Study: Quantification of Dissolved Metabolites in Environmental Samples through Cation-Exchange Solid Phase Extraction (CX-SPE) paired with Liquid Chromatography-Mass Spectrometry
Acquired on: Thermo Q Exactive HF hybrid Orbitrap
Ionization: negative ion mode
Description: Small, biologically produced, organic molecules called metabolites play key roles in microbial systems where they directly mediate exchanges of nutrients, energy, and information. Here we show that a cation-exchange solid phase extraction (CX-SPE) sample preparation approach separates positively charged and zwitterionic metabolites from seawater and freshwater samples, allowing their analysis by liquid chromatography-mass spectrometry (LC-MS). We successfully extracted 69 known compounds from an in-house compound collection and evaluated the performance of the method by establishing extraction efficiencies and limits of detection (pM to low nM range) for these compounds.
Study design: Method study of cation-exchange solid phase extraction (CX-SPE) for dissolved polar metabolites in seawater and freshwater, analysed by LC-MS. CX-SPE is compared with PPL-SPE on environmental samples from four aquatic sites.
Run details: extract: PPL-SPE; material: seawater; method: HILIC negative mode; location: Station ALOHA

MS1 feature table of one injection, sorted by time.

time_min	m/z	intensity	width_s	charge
4.37	146.035	1.5e5	5	-
4.37	160.062	1.2e5	6	-
4.37	135.031	1.0e5	5	-
4.37	108.039	8.8e4	5	-
4.37	95.060	8.0e4	22	-
4.37	94.004	7.4e4	3	-
4.37	193.073	7.0e4	13	-
4.37	155.035	6.7e4	14	-
4.37	229.084	5.8e4	8	-
4.37	146.055	5.1e4	38	-
4.37	131.044	4.9e4	24	-
4.37	152.082	4.0e4	10	-
4.37	149.054	4.0e4	9	-
4.39	61.115	1.8e5	17	-
4.39	212.876	4.7e4	58	-
4.39	328.156	4.4e4	39	-
4.39	327.109	4.3e4	48	-
4.42	204.951	7.5e4	17	-
4.42	170.101	3.8e4	19	-
4.42	141.066	3.8e4	11	-
4.43	169.052	6.1e4	12	-
4.43	252.101	5.4e4	13	-
4.43	172.051	3.9e4	13	-
4.45	177.078	2.5e5	8	-
4.45	90.009	2.4e5	9	-
4.45	146.072	2.4e5	9	-
4.45	162.067	2.4e5	9	-
4.45	144.056	2.2e5	8	-
4.45	172.062	2.2e5	6	-
4.45	116.024	2.1e5	5	-
4.45	198.078	2.0e5	8	-
4.45	61.017	2.0e5	12	-
4.45	135.067	2.0e5	8	-
4.45	161.083	1.8e5	5	-
4.45	119.061	1.7e5	8	-
4.45	89.013	1.7e5	15	-
4.45	210.078	1.5e5	4	-
4.45	202.073	1.5e5	11	-
4.45	184.062	1.5e5	14	-
4.45	162.078	1.5e5	18	-
4.45	214.081	1.5e5	8	-
4.45	185.083	1.5e5	14	-
4.45	123.067	1.4e5	8	-
4.45	156.056	1.4e5	5	-
4.45	200.094	1.4e5	9	-
4.45	225.089	1.4e5	6	-
4.45	216.089	1.2e5	8	-
4.45	160.051	1.2e5	12	-
4.45	174.078	1.2e5	9	-
4.45	213.090	1.2e5	8	-
4.45	135.056	1.1e5	14	-
4.45	119.024	1.1e5	10	-
4.45	174.067	1.0e5	9	-
4.45	228.089	1.0e5	5	-
4.45	165.078	1.0e5	10	-
4.45	204.089	1.0e5	10	-
4.45	239.105	1.0e5	11	-
4.45	191.094	1.0e5	7	-
4.45	200.057	1.0e5	11	-
4.45	148.062	1.0e5	6	-
4.45	199.073	9.8e4	10	-
4.45	188.057	9.8e4	4	-
4.45	158.072	9.5e4	6	-
4.45	115.029	8.7e4	6	-
4.45	164.082	8.6e4	19	-
4.45	227.105	8.1e4	4	-
4.45	122.072	8.0e4	8	-
4.45	117.019	7.9e4	10	-
4.45	158.047	7.5e4	5	-
4.45	230.105	7.3e4	10	-
4.45	269.116	6.2e4	7	-
4.45	251.105	6.0e4	40	-
4.45	242.105	6.0e4	17	-
4.45	223.074	5.3e4	15	-
4.45	147.056	5.2e4	20	-
4.45	266.117	5.0e4	16	-
4.45	165.019	5.0e4	26	-
4.45	227.430	4.9e4	55	-
4.45	158.035	4.8e4	8	-
4.45	100.003	4.8e4	49	-
4.45	170.072	4.8e4	8	-
4.45	180.078	4.6e4	40	-
4.45	245.104	4.6e4	41	-
4.45	267.100	4.3e4	45	-
4.45	215.105	4.3e4	12	-
4.45	299.114	4.2e4	13	-
4.45	240.089	4.2e4	33	-
4.45	172.070	4.0e4	13	-
4.45	226.085	4.0e4	11	-
4.45	175.098	3.7e4	9	-
4.46	265.148	7.3e4	15	-
4.46	206.948	6.3e4	17	-
4.46	218.105	4.8e4	17	-
4.46	189.089	4.5e4	19	-
4.46	257.116	4.1e4	8	-
4.46	126.066	3.7e4	9	-
4.48	228.205	3.9e4	7	-
4.50	61.001	1.9e5	7	-
4.50	253.084	4.7e4	10	-
4.51	208.935	1.9e5	109	-
